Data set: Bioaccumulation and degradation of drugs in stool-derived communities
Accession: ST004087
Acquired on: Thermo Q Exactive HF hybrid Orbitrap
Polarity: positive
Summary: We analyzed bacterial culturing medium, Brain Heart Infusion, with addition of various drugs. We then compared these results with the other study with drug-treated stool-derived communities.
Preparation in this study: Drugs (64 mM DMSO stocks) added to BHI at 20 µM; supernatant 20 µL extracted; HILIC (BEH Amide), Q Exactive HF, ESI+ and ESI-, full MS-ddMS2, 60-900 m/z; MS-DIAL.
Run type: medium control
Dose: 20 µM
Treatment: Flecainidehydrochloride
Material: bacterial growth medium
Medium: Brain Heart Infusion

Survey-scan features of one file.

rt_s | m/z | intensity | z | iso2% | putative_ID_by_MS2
35 | 79.0216 | 5.5e9 | 1 | 6 |
36 | 144.9879 | 2.3e7 | - | - |
36 | 157.0352 | 8.8e8 | 1 | 9 | C4H13O2S2+
36 | 158.0347 | 1.4e7 | - | - |
36 | 101.0035 | 6.0e6 | - | - |
37 | 79.0216 | 5.7e9 | 1 | 6 |
37 | 256.9600 | 6.7e7 | 1 | - |
37 | 80.0211 | 5.4e7 | 1 | 18 |
37 | 63.9983 | 3.0e7 | - | - |
37 | 61.0112 | 2.3e7 | - | - |
38 | 79.0217 | 5.4e9 | - | - |
38 | 120.0480 | 1.0e7 | - | - |
38 | 123.0555 | 9.2e7 | 1 | - | Nicotinamide, C6H6N2O [M+H]+
39 | 79.0216 | 4.9e9 | 1 | 6 |
39 | 183.1129 | 5.6e6 | - | - | C9H15N2O2+
40 | 273.9501 | 5.1e6 | - | - |
40 | 110.0603 | 3.4e7 | 1 | - | C6H8NO+
41 | 79.0216 | 3.5e9 | - | - |
41 | 261.1235 | 2.1e7 | 1 | - | cyclo(tyrosyl-prolyl), C14H16N2O3 [M+H]+
41 | 218.1387 | 5.0e6 | - | - | C10H20NO4+
42 | 199.1078 | 7.4e6 | - | - |
42 | 169.0972 | 5.5e6 | - | - | C8H13N2O2+
42 | 79.0216 | 2.2e9 | - | - |
42 | 219.9726 | 3.5e7 | 1 | 3 |
42 | 126.0551 | 9.1e6 | - | - | C6H8NO2+
42 | 80.0211 | 1.8e7 | - | - |
43 | 86.0604 | 2.6e7 | 1 | - | C4H8NO+
43 | 146.0812 | 2.0e7 | 1 | - |
43 | 155.0815 | 5.4e6 | 1 | - |
44 | 193.1700 | 7.6e6 | 1 | - | C12H21N2+
45 | 80.0210 | 6.4e6 | - | - |
46 | 98.0604 | 5.0e6 | - | - |
47 | 179.1543 | 1.3e7 | 1 | - |
47 | 140.0707 | 7.4e6 | - | - | C7H10NO2+
47 | 182.1289 | 5.0e6 | 1 | - |
47 | 314.2074 | 8.4e6 | 1 | - |
48 | 182.9852 | 2.8e7 | - | - |
48 | 213.1387 | 7.9e6 | 1 | - | C14H17N2+
48 | 141.9587 | 7.6e6 | - | - |
48 | 415.1451 | 1.1e9 | 1 | 2 | C17H21F6N2O3+
48 | 103.7847 | 1.2e7 | - | - |
48 | 103.7869 | 8.6e6 | - | - |
49 | 110.0203 | 5.2e6 | - | - |
50 | 165.1387 | 2.7e7 | 1 | - | C10H17N2+
50 | 191.1543 | 1.1e7 | 1 | - | C12H19N2+
50 | 293.1133 | 8.3e6 | - | - |
50 | 124.0871 | 6.1e6 | - | - | C6H10N3+
51 | 151.1231 | 2.8e7 | - | - | C9H15N2+
51 | 199.1230 | 9.8e6 | 1 | - | C13H15N2+
51 | 250.1164 | 7.4e6 | 1 | - |
52 | 79.0217 | 1.4e8 | - | - |
52 | 185.0922 | 7.4e6 | 1 | - | C8H13N2O3+
52 | 157.0973 | 6.0e6 | 1 | - | C7H13N2O2+
52 | 298.0970 | 9.0e7 | 1 | 4 | 5'-methylthioadenosine, C11H15N5O3S [M+H]+
52 | 88.1125 | 5.0e6 | - | - |
52 | 228.1344 | 6.4e7 | 1 | 1 | C10H18N3O3+
52 | 211.1078 | 1.3e7 | 1 | - | C10H15N2O3+
54 | 151.1230 | 3.3e7 | 1 | - | C9H15N2+
54 | 213.1235 | 5.8e6 | 1 | - |
55 | 243.1341 | 9.5e6 | 1 | - | C11H19N2O4+
55 | 262.1187 | 6.0e6 | 1 | - | C13H16N3O3+
55 | 88.1125 | 5.0e6 | - | - |
55 | 185.1074 | 1.2e7 | 1 | - | C12H13N2+
56 | 124.0871 | 7.9e6 | - | - | C6H10N3+
56 | 186.0762 | 6.3e6 | 1 | - | C8H12NO4+
56 | 61.0402 | 4.9e6 | - | - |
56 | 88.1125 | 4.8e6 | - | - |
57 | 183.0917 | 6.5e6 | - | - |
58 | 220.1181 | 6.3e7 | 1 | 1 | pantothenic acid, C9H17NO5 [M+H]+
58 | 79.0217 | 7.8e7 | - | - |
59 | 242.1500 | 7.4e7 | 1 | 2 |
59 | 225.1235 | 1.4e7 | 1 | - | C11H17N2O3+
60 | 199.1079 | 3.7e7 | 1 | - | C9H15N2O3+
60 | 132.1021 | 2.3e7 | - | - | C6H14NO2+
60 | 411.2605 | 2.3e7 | 1 | - | C20H35N4O5+
60 | 264.1321 | 1.3e7 | 1 | - |
60 | 124.0871 | 7.8e6 | - | - | C6H10N3+
60 | 88.1125 | 5.4e6 | - | - |
60 | 74.0969 | 5.3e6 | - | - |
60 | 255.0064 | 5.2e6 | 1 | - |
60 | 175.1078 | 1.2e7 | 1 | - |
62 | 185.0922 | 1.1e7 | 1 | - | C8H13N2O3+
62 | 276.1345 | 6.8e6 | - | - | C14H18N3O3+
63 | 124.0395 | 3.5e7 | 1 | - | C6H6NO2+
63 | 102.1281 | 1.2e7 | - | - | C6H16N+
63 | 330.2026 | 1.1e7 | - | - | C15H28N3O5+
63 | 427.2555 | 8.9e6 | 1 | - | C20H35N4O6+
63 | 124.0871 | 7.5e6 | - | - | C6H10N3+
63 | 88.1125 | 5.4e6 | - | - |
63 | 215.1392 | 5.1e6 | 1 | 7 |
64 | 214.1187 | 1.1e7 | 1 | - | C9H16N3O3+
64 | 227.1027 | 3.7e7 | 1 | 1 | C10H15N2O4+
65 | 209.0922 | 8.8e6 | 1 | - | C10H13N2O3+
65 | 79.0217 | 5.1e7 | - | - |
65 | 140.0819 | 8.3e6 | 1 | - | C6H10N3O+
66 | 150.0775 | 7.0e6 | 1 | - |
66 | 195.1494 | 5.9e6 | - | - | C11H19N2O+
68 | 170.0813 | 2.0e7 | 1 | 2 | pyridoxine, C8H11NO3 [M+H]+
68 | 178.1340 | 9.9e6 | 1 | - | C10H16N3+
68 | 229.1184 | 4.9e6 | 1 | - |
68 | 212.1031 | 6.5e7 | 1 | - | C9H14N3O3+
68 | 195.0766 | 2.3e7 | 1 | - |
68 | 171.0765 | 6.3e6 | 1 | - |
68 | 158.0813 | 4.9e6 | 1 | - | C7H12NO3+
69 | 226.1187 | 1.7e7 | 1 | - | C10H16N3O3+
70 | 181.0972 | 7.9e6 | - | - | C9H13N2O2+
70 | 184.1082 | 1.0e7 | 1 | - | C8H14N3O2+
71 | 246.0990 | 5.8e6 | - | - |
71 | 88.1125 | 5.6e6 | - | - |
72 | 245.0956 | 5.5e7 | - | - | C10H17N2O3S+
72 | 137.1074 | 3.8e7 | 1 | - | C8H13N2+
72 | 290.1534 | 5.8e6 | 1 | 4 | C12H24N3O3S+
73 | 149.1074 | 9.4e6 | 1 | - | C9H13N2+
73 | 88.1125 | 7.5e6 | 1 | - |
74 | 228.1344 | 7.9e6 | - | - | C10H18N3O3+
74 | 79.0217 | 4.3e7 | - | - |
75 | 276.1345 | 4.0e7 | 1 | 1 | C14H18N3O3+
75 | 88.1125 | 4.9e6 | - | - |
76 | 147.0765 | 9.8e6 | - | - |
76 | 86.0605 | 9.9e6 | 1 | - |
78 | 196.1697 | 1.9e7 | - | - | C12H22NO+
78 | 206.1025 | 1.6e7 | 1 | - | C8H16NO5+
78 | 183.1129 | 7.5e6 | 1 | - |
78 | 74.0969 | 4.9e6 | - | - |
81 | 167.1180 | 5.5e6 | 1 | - | C9H15N2O+
81 | 79.0217 | 3.3e7 | - | - |
81 | 123.0919 | 3.1e7 | 1 | - | C7H11N2+
82 | 118.0865 | 8.0e6 | 1 | - |
83 | 227.1027 | 3.3e7 | 1 | 1 |
83 | 135.0918 | 8.1e6 | 1 | - |
83 | 427.2554 | 7.2e6 | 1 | 4 | C20H35N4O6+
84 | 102.1281 | 7.0e6 | - | - | C6H16N+
85 | 234.0850 | 6.1e6 | 1 | 3 | C9H13N3NaO3+
85 | 158.0813 | 3.2e7 | 1 | - | C7H12NO3+
86 | 109.0763 | 1.4e7 | - | - |
86 | 195.0766 | 4.9e6 | - | - | C9H11N2O3+
87 | 74.0969 | 4.8e6 | - | - |
88 | 212.1030 | 6.9e7 | 1 | 1 | C9H14N3O3+
90 | 198.1854 | 8.2e6 | - | - |
90 | 79.0217 | 2.7e7 | - | - |
92 | 184.0639 | 3.2e7 | 1 | 4 | C5H14NO4S+
93 | 245.0955 | 3.2e7 | 1 | 5 | C10H17N2O3S+
94 | 88.1125 | 1.6e7 | 1 | - | C5H14N+
94 | 124.0871 | 1.2e7 | 1 | - | C6H10N3+
94 | 226.1187 | 1.3e7 | 1 | - | C10H16N3O3+
95 | 79.0217 | 2.9e7 | - | - |
95 | 109.0763 | 2.1e7 | 1 | - | C6H9N2+
95 | 137.0651 | 1.0e7 | - | - |
95 | 118.0865 | 5.1e6 | - | - |
97 | 136.0618 | 3.6e8 | - | - | C5H6N5+
97 | 328.1868 | 9.5e6 | 1 | - | C15H26N3O5+
98 | 485.2609 | 8.7e6 | 1 | 4 |
98 | 136.0618 | 3.8e8 | 1 | - | C5H6N5+
98 | 378.1886 | 1.0e7 | 1 | - |
98 | 137.0589 | 6.6e6 | 1 | - |
99 | 243.1340 | 6.6e7 | 1 | 1 | C11H19N2O4+
99 | 102.1280 | 1.1e7 | - | - | C6H16N+
99 | 105.0702 | 2.8e7 | 1 | 3 | C8H9+
99 | 122.0966 | 2.5e7 | 1 | - |
99 | 194.1653 | 7.3e6 | 1 | - | C11H20N3+
99 | 153.1023 | 6.6e6 | 1 | - | C8H13N2O+
100 | 186.0874 | 5.1e6 | 1 | - | C7H12N3O3+
100 | 79.0217 | 2.6e7 | - | - |
100 | 272.1003 | 1.2e7 | 1 | - |
100 | 124.0871 | 9.6e6 | - | - | C6H10N3+
101 | 219.0799 | 1.5e7 | 1 | 4 | C8H15N2O3S+
101 | 163.1329 | 6.4e6 | - | - |
101 | 74.0969 | 6.1e6 | 1 | - |
101 | 137.0458 | 1.9e8 | 1 | - |
102 | 88.1125 | 5.7e6 | - | - |
102 | 404.1428 | 3.2e7 | 1 | 2 |
102 | 206.1024 | 1.2e7 | 1 | - | C8H16NO5+
103 | 164.0820 | 2.9e7 | 1 | - | C8H10N3O+
103 | 268.1041 | 5.1e8 | 1 | 1 |
103 | 250.1048 | 1.1e7 | 1 | - |
103 | 200.1031 | 1.1e7 | 1 | - | C8H14N3O3+
103 | 183.0765 | 6.6e6 | 1 | - |
103 | 67.0253 | 5.9e6 | - | - |
103 | 269.1013 | 5.2e6 | - | - |
104 | 95.0607 | 1.4e7 | 1 | - |
104 | 223.1441 | 5.6e6 | 1 | - | C12H19N2O2+
105 | 381.1630 | 5.9e6 | 1 | - |
105 | 83.0608 | 5.3e6 | - | - |
105 | 114.0664 | 1.3e9 | 1 | - | C4H8N3O+
105 | 227.1251 | 3.1e8 | 1 | - | C8H15N6O2+
105 | 115.0635 | 1.5e7 | - | - |
105 | 117.0853 | 7.6e6 | - | - |
105 | 228.1222 | 6.2e6 | - | - |
105 | 99.0920 | 6.4e6 | - | - | C5H11N2+
106 | 95.0607 | 1.5e7 | - | - |
106 | 84.0812 | 8.8e6 | - | - | C5H10N+
106 | 129.1024 | 1.4e7 | 1 | - | C6H13N2O+
106 | 86.0968 | 1.2e7 | 1 | - | C5H12N+
106 | 172.1193 | 6.0e6 | 1 | - |
106 | 60.0450 | 5.4e6 | - | - |
107 | 214.0897 | 5.0e7 | 1 | 4 |
107 | 102.1281 | 1.8e7 | - | - | C6H16N+
107 | 88.1125 | 8.0e6 | - | - |
107 | 104.1027 | 1.3e7 | - | - |
107 | 104.1137 | 5.3e6 | - | - |
